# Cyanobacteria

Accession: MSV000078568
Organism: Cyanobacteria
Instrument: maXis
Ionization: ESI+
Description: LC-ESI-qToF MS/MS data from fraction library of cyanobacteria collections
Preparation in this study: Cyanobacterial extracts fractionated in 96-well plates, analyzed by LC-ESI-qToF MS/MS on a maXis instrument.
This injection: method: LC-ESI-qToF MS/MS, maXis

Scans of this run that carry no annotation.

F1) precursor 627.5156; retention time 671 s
ProductMz,rel. int.
221.069,305
226.947,259
257.211,298
268.296,240
279.188,259
282.276,266
284.132,266
284.326,331
293.132,350
301.143,337
315.192,240
337.907,259
347.245,272
352.898,344
371.238,305
458.315,247
494.344,253
584.487,272
595.439,461
595.481,363
605.390,253
623.685,259
624.378,305
624.621,454
624.669,370
625.389,999
625.477,383
625.646,493

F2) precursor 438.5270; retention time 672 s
ProductMz,rel. int.
83.908,330
186.220,816
210.048,347
214.247,321
242.289,434
243.283,313
260.926,382
279.154,339
301.170,738
303.360,400
371.161,999
375.197,330
401.276,356
428.149,408

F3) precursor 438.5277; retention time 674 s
ProductMz,rel. int.
153.090,242
214.253,227
217.113,273
226.952,386
232.090,211
238.904,216
243.168,216
243.292,242
246.110,252
263.987,206
265.960,237
270.314,263
271.322,258
284.296,258
301.191,206
302.173,221
312.325,263
322.859,211
337.029,304
337.190,237
357.361,206
371.164,999
384.968,227
392.392,278
403.456,278
406.224,221
430.863,232
430.929,242

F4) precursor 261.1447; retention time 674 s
ProductMz,rel. int.
107.084,845
108.077,749
128.106,999
181.117,845
188.982,788
190.982,884
198.102,749
213.809,691
240.729,845
259.115,768
259.155,711

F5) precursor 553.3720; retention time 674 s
ProductMz,rel. int.
151.095,66
158.965,56
169.078,60
172.010,69
197.970,56
226.955,103
264.177,52
272.777,51
312.300,59
385.151,101
395.315,57
426.199,54
441.217,149
442.227,69
464.526,110
483.269,54
497.279,999
498.283,464
509.423,55
542.405,57
550.295,60
550.624,115
550.724,66
551.266,54
551.351,387
551.465,52
551.623,151
551.706,77

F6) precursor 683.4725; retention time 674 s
ProductMz,rel. int.
108.075,490
150.123,392
154.086,539
184.102,392
191.081,421
226.949,999
252.875,372
257.128,441
301.174,382
324.352,451
352.341,392
365.199,382
366.296,402
416.172,392
443.883,402
459.341,431
461.028,392
507.291,421
561.208,509
566.932,402
618.966,411
622.507,431
680.480,441
680.565,431
680.692,392
680.938,490
681.424,372
681.498,735

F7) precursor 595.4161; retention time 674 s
ProductMz,rel. int.
141.049,59
158.959,68
184.895,55
185.883,70
226.948,99
252.874,52
254.276,54
283.280,55
340.358,59
362.925,119
362.970,65
389.839,54
441.214,169
442.216,55
486.362,54
494.574,59
497.277,999
498.281,145
499.278,161
525.282,221
550.552,65
552.323,55
553.335,113
554.346,103
571.391,56
593.353,150
593.456,63
593.834,62

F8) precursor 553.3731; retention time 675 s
ProductMz,rel. int.
158.967,14
179.114,11
216.926,12
226.950,14
227.261,11
282.317,11
362.371,12
362.924,11
385.145,15
424.192,11
441.214,49
442.212,15
455.313,13
497.278,999
498.208,15
498.282,333
499.282,75
510.483,12
515.286,12
518.333,11
538.307,12
543.875,12
550.624,75
551.353,126
551.419,14
551.628,26
551.828,34
553.373,68

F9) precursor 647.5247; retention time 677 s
ProductMz,rel. int.
119.111,216
129.083,201
158.997,216
163.942,201
194.175,224
227.003,645
235.186,999
279.255,327
312.209,216
317.972,224
321.332,205
332.049,209
363.013,236
380.004,287
391.374,393
392.378,417
431.005,287
448.008,287
470.382,216
499.026,287
581.545,209
592.764,209
612.087,205
644.543,275
644.605,212
645.507,271
645.539,232
645.734,228

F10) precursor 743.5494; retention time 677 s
ProductMz,rel. int.
155.143,460
165.053,513
225.276,504
227.001,539
227.036,460
237.201,389
268.909,513
287.237,336
357.224,380
363.334,636
369.204,380
386.941,398
392.308,389
449.285,354
485.462,999
486.469,380
537.428,380
573.127,424
589.608,424
606.563,336
635.014,822
676.620,345
725.676,566
739.670,380
740.712,424
741.642,504
741.716,407
741.760,521

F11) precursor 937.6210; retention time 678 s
ProductMz,rel. int.
227.058,999
363.102,269
431.114,236
487.589,218
493.463,265
494.799,483
495.808,236
499.126,207
503.483,236
522.854,367
549.505,472
567.158,461
568.172,225
609.561,607
610.555,327
635.176,236
690.354,214
695.638,726
696.640,305
697.638,207
698.680,196
703.207,283
723.770,200
771.219,487
772.846,229
889.968,203
935.991,556
936.115,345

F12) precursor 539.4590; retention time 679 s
ProductMz,rel. int.
122.158,481
130.063,352
170.167,453
189.074,398
200.112,398
200.963,416
201.049,601
201.206,352
256.204,426
266.093,352
294.282,416
300.375,379
302.698,342
337.099,444
421.075,379
431.118,342
454.008,333
461.696,352
469.523,333
469.553,370
495.527,361
508.076,361
518.811,370
521.819,333
536.549,536
536.865,999
537.708,389
537.873,888
